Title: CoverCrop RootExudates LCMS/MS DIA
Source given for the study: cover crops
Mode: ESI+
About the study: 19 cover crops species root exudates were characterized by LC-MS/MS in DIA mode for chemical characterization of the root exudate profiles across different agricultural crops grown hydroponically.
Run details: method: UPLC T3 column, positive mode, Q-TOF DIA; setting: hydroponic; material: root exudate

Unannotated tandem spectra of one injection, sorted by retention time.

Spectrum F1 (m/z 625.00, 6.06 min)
mass_to_charge = [84.960, 149.023, 222.128, 254.191, 256.206, 346.322, 389.251, 390.255, 424.174, 471.184, 508.285, 563.304, 601.190, 601.438, 602.193, 603.196, 617.165];
int = [2, 4, 7, 4, 2, 4, 55, 10, 4, 4, 5, 2, 100, 4, 30, 7, 3];

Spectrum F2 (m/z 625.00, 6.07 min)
mass_to_charge = [84.960, 149.024, 201.048, 222.128, 252.175, 254.192, 256.206, 279.095, 346.322, 389.252, 390.255, 471.185, 508.286, 601.190, 601.438, 602.194, 603.197, 617.164];
int = [2, 4, 2, 9, 2, 6, 2, 2, 5, 53, 10, 2, 5, 100, 4, 29, 7, 3];

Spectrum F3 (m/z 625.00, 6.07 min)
mass_to_charge = [84.960, 149.024, 201.047, 207.106, 222.128, 252.175, 254.192, 256.206, 279.095, 283.061, 346.322, 389.252, 390.255, 508.286, 601.190, 602.193, 603.196, 617.164];
int = [3, 4, 3, 3, 13, 4, 8, 3, 3, 4, 5, 68, 13, 6, 100, 28, 7, 3];

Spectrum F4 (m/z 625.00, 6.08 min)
mass_to_charge = [84.960, 149.024, 201.048, 207.108, 222.128, 252.175, 254.191, 256.207, 279.094, 283.061, 346.322, 389.252, 390.255, 439.358, 508.285, 601.190, 602.193, 603.197];
int = [6, 5, 5, 5, 20, 6, 10, 6, 5, 8, 4, 100, 18, 6, 6, 83, 24, 5];

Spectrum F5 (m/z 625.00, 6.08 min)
mass_to_charge = [84.960, 149.024, 201.047, 207.106, 222.129, 223.133, 225.056, 252.175, 254.191, 256.206, 279.095, 283.062, 389.252, 390.255, 439.357, 441.210, 601.190, 602.194];
int = [6, 5, 6, 7, 28, 6, 5, 7, 8, 6, 5, 9, 100, 19, 5, 7, 39, 11];

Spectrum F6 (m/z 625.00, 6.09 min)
mass_to_charge = [84.960, 201.047, 207.106, 222.129, 223.132, 236.144, 252.176, 254.192, 256.206, 279.095, 283.061, 389.252, 390.255, 439.357, 441.210, 563.305, 601.189, 607.329];
int = [8, 7, 9, 39, 8, 5, 9, 7, 6, 7, 7, 100, 18, 5, 20, 6, 15, 5];

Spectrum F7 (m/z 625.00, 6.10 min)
mass_to_charge = [84.960, 201.048, 207.106, 222.129, 223.132, 236.144, 252.175, 254.192, 256.207, 279.095, 387.237, 389.252, 390.255, 441.210, 442.214, 453.210, 563.305, 601.191];
int = [9, 8, 11, 54, 11, 6, 9, 7, 8, 8, 9, 100, 18, 53, 11, 9, 8, 7];

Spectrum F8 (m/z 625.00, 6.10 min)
mass_to_charge = [84.960, 201.047, 207.105, 222.128, 223.132, 252.175, 254.192, 256.206, 279.094, 387.236, 389.252, 390.255, 416.318, 441.210, 442.214, 453.210, 457.177, 563.305];
int = [10, 8, 12, 54, 10, 10, 7, 10, 9, 14, 85, 15, 9, 100, 20, 20, 7, 8];

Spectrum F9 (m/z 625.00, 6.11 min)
mass_to_charge = [84.960, 201.047, 207.105, 222.129, 252.176, 254.191, 256.206, 279.095, 387.237, 389.251, 390.254, 401.217, 416.317, 441.210, 442.214, 453.210, 454.213, 457.177];
int = [9, 8, 7, 35, 8, 6, 6, 7, 14, 49, 9, 6, 12, 100, 21, 29, 6, 7];

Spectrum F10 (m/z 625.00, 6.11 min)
mass_to_charge = [84.960, 201.047, 222.128, 252.176, 256.207, 273.159, 279.094, 387.236, 389.251, 390.254, 416.316, 441.210, 442.213, 453.210, 454.214, 457.175, 567.317, 607.330];
int = [10, 8, 25, 8, 7, 8, 8, 17, 42, 7, 18, 100, 21, 50, 10, 7, 8, 8];

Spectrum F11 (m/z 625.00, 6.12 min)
mass_to_charge = [84.960, 201.047, 222.128, 252.175, 256.206, 273.158, 279.095, 387.236, 389.252, 416.316, 441.210, 442.214, 453.210, 454.214, 455.352, 563.306, 567.316, 607.330];
int = [16, 10, 20, 15, 11, 15, 12, 28, 47, 26, 96, 21, 100, 21, 11, 11, 13, 23];

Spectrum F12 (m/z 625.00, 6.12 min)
mass_to_charge = [84.960, 252.176, 273.158, 279.095, 374.317, 387.235, 389.251, 416.315, 418.307, 441.210, 453.210, 454.214, 455.353, 456.356, 473.363, 530.297, 563.304, 607.330];
int = [12, 16, 12, 11, 12, 27, 30, 19, 12, 48, 100, 21, 35, 11, 13, 11, 11, 28];

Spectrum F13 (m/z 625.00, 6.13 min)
mass_to_charge = [84.960, 252.176, 279.095, 387.236, 389.251, 416.315, 418.308, 437.342, 441.210, 453.210, 454.214, 455.352, 456.355, 457.364, 473.362, 530.297, 563.305, 607.330];
int = [14, 16, 13, 33, 26, 15, 14, 26, 31, 92, 20, 100, 31, 14, 40, 16, 17, 36];

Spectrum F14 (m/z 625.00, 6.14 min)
mass_to_charge = [252.175, 387.236, 389.251, 437.342, 438.345, 441.210, 453.210, 455.353, 456.356, 457.366, 473.363, 474.367, 498.232, 499.237, 530.299, 563.306, 607.331, 613.373];
int = [7, 17, 12, 24, 7, 9, 31, 100, 32, 16, 42, 13, 8, 7, 10, 8, 15, 9];

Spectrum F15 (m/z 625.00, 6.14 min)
mass_to_charge = [191.180, 387.236, 389.251, 437.342, 438.345, 439.356, 453.210, 455.352, 456.356, 457.365, 473.363, 474.367, 475.377, 498.230, 499.237, 607.330, 613.373, 615.388];
int = [6, 12, 7, 25, 7, 8, 12, 100, 31, 19, 44, 13, 9, 7, 7, 8, 9, 7];

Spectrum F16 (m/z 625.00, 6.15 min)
mass_to_charge = [191.180, 234.128, 387.235, 389.251, 437.342, 438.345, 439.357, 455.352, 456.356, 457.366, 473.363, 474.367, 475.377, 498.230, 499.237, 607.330, 613.373, 615.388];
int = [9, 6, 10, 6, 24, 7, 10, 100, 31, 24, 43, 13, 11, 6, 8, 7, 10, 8];

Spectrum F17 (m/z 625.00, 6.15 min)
mass_to_charge = [191.180, 234.128, 387.236, 389.251, 437.342, 438.345, 439.357, 455.353, 456.356, 457.367, 458.371, 473.363, 474.367, 475.377, 499.236, 607.330, 613.373, 615.389];
int = [11, 8, 13, 7, 26, 8, 14, 100, 31, 29, 8, 42, 13, 14, 10, 8, 10, 10];

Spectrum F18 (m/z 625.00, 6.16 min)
mass_to_charge = [191.180, 234.128, 387.235, 389.250, 433.278, 437.342, 439.357, 455.352, 456.356, 457.367, 458.371, 473.363, 474.366, 475.377, 499.238, 607.331, 613.372, 615.388];
int = [13, 11, 19, 11, 11, 26, 19, 100, 29, 35, 10, 42, 12, 17, 15, 13, 10, 12];

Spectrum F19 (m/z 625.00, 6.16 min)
mass_to_charge = [84.960, 191.180, 201.047, 234.129, 387.236, 389.251, 433.278, 437.343, 439.358, 455.353, 456.356, 457.367, 473.363, 475.378, 499.238, 551.340, 607.331, 615.390];
int = [15, 19, 14, 13, 35, 21, 22, 27, 26, 100, 30, 43, 42, 23, 23, 14, 25, 16];

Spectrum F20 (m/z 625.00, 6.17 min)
mass_to_charge = [84.960, 201.047, 254.192, 279.094, 349.196, 387.236, 389.251, 433.278, 437.342, 439.357, 455.352, 456.356, 457.366, 473.364, 475.378, 499.238, 551.341, 607.331];
int = [33, 26, 31, 28, 26, 72, 39, 51, 26, 30, 100, 30, 50, 39, 25, 30, 27, 46];

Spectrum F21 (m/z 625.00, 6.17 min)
mass_to_charge = [84.960, 201.047, 207.067, 240.176, 252.175, 254.192, 256.206, 258.222, 266.191, 279.095, 349.198, 387.237, 389.251, 433.278, 455.353, 457.368, 551.341, 607.330];
int = [63, 45, 29, 29, 35, 59, 31, 39, 32, 51, 40, 100, 65, 90, 68, 37, 40, 81];

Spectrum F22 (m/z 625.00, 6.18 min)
mass_to_charge = [84.960, 149.024, 201.047, 207.066, 252.176, 254.192, 258.221, 270.223, 279.094, 329.138, 349.197, 381.133, 387.235, 389.251, 407.240, 433.278, 589.328, 607.330];
int = [73, 33, 52, 33, 37, 58, 45, 37, 55, 46, 39, 35, 84, 72, 33, 100, 39, 91];

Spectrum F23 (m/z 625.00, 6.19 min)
mass_to_charge = [84.960, 91.055, 201.047, 207.067, 252.175, 254.192, 258.222, 266.192, 279.094, 329.137, 349.198, 381.132, 387.236, 389.251, 427.231, 433.277, 589.329, 607.330];
int = [58, 41, 47, 33, 36, 50, 39, 34, 51, 100, 32, 96, 55, 68, 31, 92, 37, 73];

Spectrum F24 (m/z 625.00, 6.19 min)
mass_to_charge = [84.960, 91.054, 201.047, 207.067, 252.175, 254.191, 258.222, 265.107, 279.094, 329.137, 381.132, 382.136, 387.234, 389.250, 427.231, 433.277, 552.312, 607.330];
int = [29, 27, 25, 17, 21, 25, 20, 17, 25, 89, 100, 21, 21, 33, 22, 43, 19, 31];

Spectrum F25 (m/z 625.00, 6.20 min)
mass_to_charge = [84.960, 91.055, 201.048, 252.175, 254.192, 258.222, 265.108, 279.094, 329.136, 330.139, 381.132, 382.135, 387.235, 389.250, 427.229, 433.278, 552.310, 607.329];
int = [16, 22, 12, 12, 14, 11, 13, 13, 85, 14, 100, 20, 11, 19, 18, 28, 13, 13];

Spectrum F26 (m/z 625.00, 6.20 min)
mass_to_charge = [84.960, 91.055, 128.063, 201.047, 207.066, 252.175, 254.192, 265.108, 279.094, 329.136, 330.140, 381.131, 382.135, 389.251, 427.230, 433.279, 461.143, 552.311];
int = [10, 21, 8, 9, 8, 9, 8, 10, 10, 88, 16, 100, 20, 14, 12, 19, 9, 11];

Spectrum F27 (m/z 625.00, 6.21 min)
mass_to_charge = [84.960, 91.055, 105.034, 128.062, 155.087, 201.047, 252.175, 265.108, 279.094, 329.136, 330.140, 381.131, 382.135, 389.251, 427.231, 433.278, 441.337, 552.310];
int = [8, 22, 7, 8, 7, 8, 8, 8, 9, 87, 15, 100, 20, 11, 8, 15, 7, 8];

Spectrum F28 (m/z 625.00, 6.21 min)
mass_to_charge = [84.960, 91.055, 105.034, 128.063, 201.047, 252.174, 269.081, 270.222, 279.094, 329.136, 330.140, 381.131, 382.135, 389.250, 433.277, 441.337, 552.311, 563.304];
int = [8, 21, 7, 7, 7, 7, 13, 6, 7, 86, 16, 100, 20, 8, 12, 10, 6, 7];

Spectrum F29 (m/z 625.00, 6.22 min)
mass_to_charge = [84.960, 91.055, 105.034, 128.062, 155.086, 201.048, 252.175, 254.192, 269.082, 270.223, 279.094, 329.137, 330.140, 381.132, 382.135, 433.278, 441.336, 607.330];
int = [8, 20, 6, 7, 6, 7, 6, 7, 31, 8, 6, 89, 15, 100, 21, 12, 10, 7];

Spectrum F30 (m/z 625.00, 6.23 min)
mass_to_charge = [84.960, 91.055, 213.092, 237.056, 253.050, 254.058, 254.192, 269.082, 270.085, 270.222, 279.095, 329.137, 330.140, 381.132, 382.135, 433.278, 441.337, 607.330];
int = [10, 20, 11, 11, 9, 13, 9, 80, 13, 12, 10, 100, 17, 100, 20, 16, 10, 9];

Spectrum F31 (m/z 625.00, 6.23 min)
mass_to_charge = [84.960, 91.054, 213.091, 226.063, 237.056, 238.160, 253.050, 254.057, 254.191, 269.082, 270.085, 270.222, 279.094, 329.137, 330.141, 381.132, 382.135, 433.278];
int = [8, 12, 13, 10, 14, 10, 13, 17, 7, 100, 16, 10, 7, 64, 11, 51, 10, 11];

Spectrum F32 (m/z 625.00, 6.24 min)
mass_to_charge = [84.960, 197.061, 201.047, 213.092, 226.063, 237.055, 238.159, 253.050, 254.057, 254.191, 269.081, 270.085, 270.222, 279.093, 329.137, 330.140, 381.131, 433.277];
int = [6, 7, 6, 12, 9, 15, 17, 14, 16, 5, 100, 18, 7, 6, 35, 6, 22, 9];

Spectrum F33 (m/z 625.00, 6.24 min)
mass_to_charge = [84.960, 197.060, 213.092, 222.128, 226.063, 237.055, 238.160, 239.164, 253.050, 254.058, 269.081, 270.085, 270.222, 279.094, 329.137, 381.131, 433.277, 607.330];
int = [6, 6, 12, 5, 9, 14, 26, 5, 12, 16, 100, 16, 6, 5, 19, 8, 7, 7];

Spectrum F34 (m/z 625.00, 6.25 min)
mass_to_charge = [84.960, 180.082, 213.092, 222.128, 226.063, 237.055, 238.160, 239.164, 252.176, 253.050, 254.057, 269.082, 270.085, 270.222, 279.095, 329.137, 433.278, 607.331];
int = [9, 7, 13, 11, 10, 15, 40, 8, 7, 13, 17, 100, 17, 7, 7, 11, 8, 11];

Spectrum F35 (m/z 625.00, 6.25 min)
mass_to_charge = [84.960, 152.108, 201.047, 213.092, 222.128, 237.056, 238.160, 239.162, 252.176, 253.050, 254.058, 265.108, 269.081, 270.085, 279.095, 433.278, 461.142, 607.330];
int = [12, 14, 10, 11, 25, 15, 53, 10, 11, 13, 16, 13, 100, 16, 10, 10, 12, 20];

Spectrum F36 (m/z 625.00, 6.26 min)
mass_to_charge = [84.960, 124.112, 152.107, 201.047, 207.066, 222.128, 238.160, 252.177, 254.191, 265.108, 269.082, 270.085, 279.094, 292.189, 433.278, 461.142, 520.207, 607.330];
int = [20, 27, 65, 16, 17, 57, 67, 23, 21, 26, 100, 16, 21, 41, 17, 26, 19, 39];

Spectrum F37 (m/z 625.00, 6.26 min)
mass_to_charge = [84.960, 100.113, 107.086, 124.112, 152.108, 201.047, 222.128, 238.159, 252.177, 254.191, 258.222, 265.108, 269.082, 279.095, 292.189, 461.142, 520.207, 607.331];
int = [17, 14, 13, 39, 100, 13, 44, 33, 13, 18, 13, 18, 33, 16, 58, 18, 14, 24];

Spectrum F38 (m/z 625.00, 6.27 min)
mass_to_charge = [84.960, 100.113, 107.086, 124.113, 152.108, 153.109, 222.128, 238.159, 252.176, 254.192, 265.109, 269.081, 279.093, 292.189, 293.192, 461.143, 485.180, 607.330];
int = [10, 12, 14, 43, 100, 10, 26, 15, 9, 14, 10, 9, 9, 60, 11, 9, 13, 12];

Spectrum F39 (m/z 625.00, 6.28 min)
mass_to_charge = [79.055, 83.086, 84.960, 100.112, 107.086, 124.113, 152.107, 153.109, 222.128, 238.159, 252.178, 254.191, 292.189, 293.192, 347.193, 427.231, 485.179, 571.180];
int = [9, 8, 9, 12, 13, 45, 100, 11, 19, 13, 10, 13, 62, 10, 8, 8, 18, 8];

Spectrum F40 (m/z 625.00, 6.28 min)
mass_to_charge = [84.960, 100.112, 107.086, 124.113, 125.097, 152.107, 153.109, 201.047, 222.128, 238.160, 254.191, 279.094, 292.189, 293.192, 329.137, 427.230, 485.179, 571.179];
int = [10, 12, 13, 42, 9, 100, 10, 10, 16, 15, 15, 9, 61, 11, 10, 17, 31, 13];

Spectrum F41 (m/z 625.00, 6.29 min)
mass_to_charge = [84.960, 107.086, 124.113, 152.108, 201.048, 222.128, 238.160, 252.178, 254.192, 258.222, 279.093, 281.116, 292.189, 329.137, 427.231, 477.305, 485.179, 571.180];
int = [15, 15, 41, 100, 15, 19, 17, 12, 21, 13, 12, 14, 60, 14, 37, 12, 54, 26];

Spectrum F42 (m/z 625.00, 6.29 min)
mass_to_charge = [84.960, 124.112, 149.024, 152.107, 222.128, 238.159, 254.191, 258.223, 261.110, 268.206, 279.094, 281.114, 292.189, 329.137, 361.285, 427.230, 485.179, 571.179];
int = [27, 40, 23, 100, 34, 24, 30, 23, 27, 23, 23, 26, 59, 23, 30, 63, 80, 40];

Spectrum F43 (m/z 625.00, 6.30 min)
mass_to_charge = [84.960, 149.024, 152.108, 207.066, 222.128, 254.191, 258.222, 261.111, 268.207, 270.222, 279.095, 292.189, 361.285, 427.229, 432.311, 477.304, 485.179, 571.179];
int = [54, 51, 88, 43, 62, 47, 42, 55, 58, 40, 46, 54, 97, 93, 50, 43, 100, 59];

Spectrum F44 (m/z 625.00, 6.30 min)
mass_to_charge = [84.960, 149.024, 201.047, 207.066, 222.128, 254.191, 258.222, 261.111, 268.207, 270.221, 279.094, 361.286, 397.127, 427.229, 432.312, 477.304, 485.179, 571.181];
int = [34, 34, 29, 32, 44, 28, 31, 39, 51, 26, 27, 100, 31, 37, 66, 29, 32, 26];

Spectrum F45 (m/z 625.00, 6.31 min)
mass_to_charge = [84.960, 149.024, 201.047, 207.065, 222.127, 254.191, 258.222, 261.111, 265.108, 268.207, 270.222, 279.094, 279.206, 361.285, 362.288, 397.125, 432.311, 477.303];
int = [23, 27, 19, 23, 27, 20, 23, 26, 18, 36, 19, 21, 22, 100, 23, 16, 62, 21];

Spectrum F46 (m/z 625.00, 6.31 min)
mass_to_charge = [84.960, 149.024, 201.048, 207.066, 222.128, 229.087, 254.191, 258.222, 268.207, 270.223, 279.094, 279.207, 353.230, 361.285, 362.289, 432.311, 477.304, 607.330];
int = [21, 23, 18, 19, 20, 21, 19, 26, 25, 17, 18, 24, 17, 100, 24, 51, 16, 18];

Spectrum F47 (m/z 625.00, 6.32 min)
mass_to_charge = [84.960, 149.024, 201.047, 207.066, 229.087, 254.191, 258.222, 266.190, 267.064, 268.207, 279.094, 279.207, 353.229, 361.285, 362.289, 432.311, 477.304, 607.331];
int = [24, 24, 22, 21, 34, 24, 34, 19, 21, 20, 22, 25, 27, 100, 22, 40, 24, 22];

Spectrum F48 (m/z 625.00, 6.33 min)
mass_to_charge = [84.960, 149.024, 201.047, 229.086, 254.191, 258.222, 266.191, 267.064, 279.095, 284.068, 299.093, 331.275, 353.230, 361.285, 416.317, 432.311, 477.304, 607.330];
int = [35, 38, 30, 53, 40, 57, 28, 31, 32, 38, 31, 26, 57, 100, 30, 36, 39, 35];

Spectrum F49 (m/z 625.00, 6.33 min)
mass_to_charge = [84.960, 149.024, 201.047, 229.087, 252.175, 254.192, 258.223, 266.191, 267.064, 279.094, 284.069, 299.092, 353.231, 361.286, 416.317, 477.304, 557.294, 607.329];
int = [51, 58, 49, 58, 44, 62, 77, 41, 49, 51, 75, 61, 100, 78, 62, 58, 47, 44];

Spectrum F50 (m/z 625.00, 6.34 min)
mass_to_charge = [84.960, 121.029, 149.024, 201.048, 207.066, 252.176, 254.192, 258.223, 266.191, 270.223, 279.095, 284.068, 299.092, 353.230, 416.316, 477.304, 557.295, 607.331];
int = [38, 31, 100, 33, 40, 40, 41, 52, 40, 32, 37, 55, 47, 63, 45, 42, 41, 31];

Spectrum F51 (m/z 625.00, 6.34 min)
mass_to_charge = [84.960, 121.029, 149.024, 201.047, 204.981, 207.066, 252.176, 254.192, 258.221, 266.190, 279.094, 284.069, 299.093, 353.229, 395.074, 416.316, 417.055, 477.303];
int = [15, 35, 100, 13, 12, 34, 21, 16, 16, 16, 14, 19, 16, 20, 45, 15, 19, 19];

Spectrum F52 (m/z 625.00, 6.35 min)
mass_to_charge = [84.960, 121.029, 149.024, 150.027, 151.033, 201.047, 204.982, 207.066, 229.048, 252.175, 254.191, 258.221, 266.191, 395.074, 396.077, 411.040, 417.056, 477.304];
int = [7, 35, 100, 8, 6, 7, 11, 34, 7, 11, 7, 6, 8, 89, 18, 11, 17, 8];

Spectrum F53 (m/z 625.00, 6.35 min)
mass_to_charge = [121.029, 149.024, 150.027, 151.033, 204.982, 207.066, 229.048, 252.176, 266.191, 279.094, 297.040, 352.997, 355.082, 395.074, 396.078, 411.040, 417.056, 477.303];
int = [32, 88, 7, 11, 8, 29, 5, 6, 4, 4, 4, 5, 4, 100, 19, 9, 13, 4];

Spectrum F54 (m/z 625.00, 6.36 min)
mass_to_charge = [121.029, 149.024, 150.027, 151.033, 204.982, 207.066, 229.048, 233.112, 252.176, 297.041, 352.997, 355.082, 395.074, 395.275, 396.078, 411.041, 417.056, 477.304];
int = [30, 83, 7, 18, 7, 27, 5, 4, 4, 3, 4, 5, 100, 4, 19, 9, 11, 4];

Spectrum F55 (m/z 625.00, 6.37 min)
mass_to_charge = [121.029, 149.024, 150.027, 151.033, 204.981, 207.066, 222.128, 229.048, 233.112, 297.041, 352.998, 355.082, 395.074, 395.275, 396.077, 411.040, 417.056, 477.303];
int = [29, 82, 6, 32, 6, 25, 3, 4, 7, 4, 4, 5, 100, 4, 19, 8, 11, 3];

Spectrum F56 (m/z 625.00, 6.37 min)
mass_to_charge = [121.029, 124.022, 149.024, 150.027, 151.033, 152.036, 204.981, 207.066, 222.128, 233.111, 236.144, 352.997, 355.081, 395.074, 396.077, 411.040, 417.056, 477.303];
int = [35, 5, 97, 8, 66, 6, 9, 30, 11, 14, 6, 5, 5, 100, 19, 10, 14, 6];

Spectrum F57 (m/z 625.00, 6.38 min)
mass_to_charge = [121.029, 124.022, 149.024, 151.033, 152.036, 204.982, 207.066, 222.129, 233.112, 236.144, 279.094, 395.074, 396.078, 411.040, 417.056, 455.225, 477.303, 607.331];
int = [31, 9, 90, 100, 8, 10, 26, 22, 21, 12, 7, 67, 13, 11, 16, 13, 9, 7];

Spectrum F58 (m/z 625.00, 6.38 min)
mass_to_charge = [84.960, 121.029, 148.040, 149.024, 151.033, 201.047, 207.065, 222.129, 230.118, 233.112, 236.144, 270.222, 395.074, 417.057, 455.226, 456.229, 477.304, 607.330];
int = [10, 19, 14, 61, 100, 10, 16, 35, 17, 23, 21, 9, 26, 10, 53, 12, 11, 10];

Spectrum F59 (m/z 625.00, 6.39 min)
mass_to_charge = [84.960, 121.029, 148.039, 149.024, 151.033, 207.065, 211.095, 222.129, 230.118, 233.112, 236.143, 254.191, 267.121, 279.094, 405.311, 455.225, 456.229, 477.303];
int = [9, 9, 23, 31, 62, 9, 12, 33, 31, 15, 25, 9, 13, 9, 13, 100, 21, 9];

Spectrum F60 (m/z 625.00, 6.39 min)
mass_to_charge = [84.960, 148.040, 149.025, 151.033, 171.103, 201.048, 211.095, 222.129, 230.118, 236.144, 267.121, 270.223, 279.095, 316.192, 405.311, 455.226, 456.229, 471.192];
int = [7, 23, 13, 22, 9, 6, 12, 17, 29, 20, 11, 6, 7, 9, 10, 100, 23, 8];
